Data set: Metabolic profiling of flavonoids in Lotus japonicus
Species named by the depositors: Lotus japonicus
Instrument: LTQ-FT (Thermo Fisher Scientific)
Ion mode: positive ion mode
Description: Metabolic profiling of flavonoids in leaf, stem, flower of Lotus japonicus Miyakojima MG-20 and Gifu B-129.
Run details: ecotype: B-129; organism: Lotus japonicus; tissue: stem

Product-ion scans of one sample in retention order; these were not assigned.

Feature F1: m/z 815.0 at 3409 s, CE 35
438.0 (100), 440.0 (92), 439.2 (23), 343.9 (18), 442.0 (18), 346.0 (15), 531.9 (14), 534.0 (11), 441.0 (10), 242.2 (10)

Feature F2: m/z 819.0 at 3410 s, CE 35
441.9 (100), 439.8 (97), 444.0 (22), 346.0 (22), 440.9 (20), 437.9 (20), 533.9 (17), 443.0 (15), 535.9 (13), 348.1 (12)

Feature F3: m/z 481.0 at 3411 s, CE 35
440.0 (100), 441.0 (16), 439.0 (12), 457.5 (9), 438.0 (5), 456.5 (2)

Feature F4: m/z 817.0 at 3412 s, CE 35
440.0 (100), 441.9 (53), 437.9 (48), 441.0 (23), 346.0 (22), 343.9 (18), 439.4 (14), 347.8 (12), 534.1 (12), 242.1 (10)

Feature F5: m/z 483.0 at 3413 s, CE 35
440.1 (100), 442.0 (61), 441.1 (18), 443.0 (9), 457.5 (9), 459.5 (5), 458.7 (2)

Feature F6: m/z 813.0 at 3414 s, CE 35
437.9 (100), 440.0 (52), 737.4 (46), 736.7 (25), 344.0 (17), 681.0 (17), 802.9 (16), 680.2 (15), 788.7 (13), 439.0 (13)

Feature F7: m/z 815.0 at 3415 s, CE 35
438.0 (100), 440.0 (95), 343.9 (21), 439.0 (17), 346.1 (16), 534.0 (16), 441.9 (13), 532.0 (13), 441.0 (9), 242.1 (8)

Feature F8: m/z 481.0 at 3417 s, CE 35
440.0 (100), 438.0 (62), 439.2 (19), 441.0 (15), 457.6 (8), 455.5 (5), 456.8 (4)

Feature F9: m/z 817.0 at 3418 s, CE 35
440.0 (100), 438.0 (40), 442.0 (37), 441.1 (18), 345.9 (14), 534.0 (11), 439.2 (11), 343.9 (10), 619.1 (7), 348.0 (7)

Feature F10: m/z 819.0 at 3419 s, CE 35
439.9 (100), 442.0 (74), 441.0 (21), 437.9 (16), 533.8 (15), 346.1 (15), 536.0 (12), 443.9 (12), 348.0 (11), 443.0 (11)

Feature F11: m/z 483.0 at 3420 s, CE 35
441.9 (100), 440.1 (40), 441.0 (32), 443.0 (18), 459.6 (8), 457.5 (5), 458.7 (4)

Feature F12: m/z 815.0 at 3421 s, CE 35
438.0 (100), 440.0 (84), 344.0 (18), 439.0 (17), 532.0 (16), 346.0 (12), 534.0 (10), 441.0 (10), 242.1 (9), 442.0 (6)
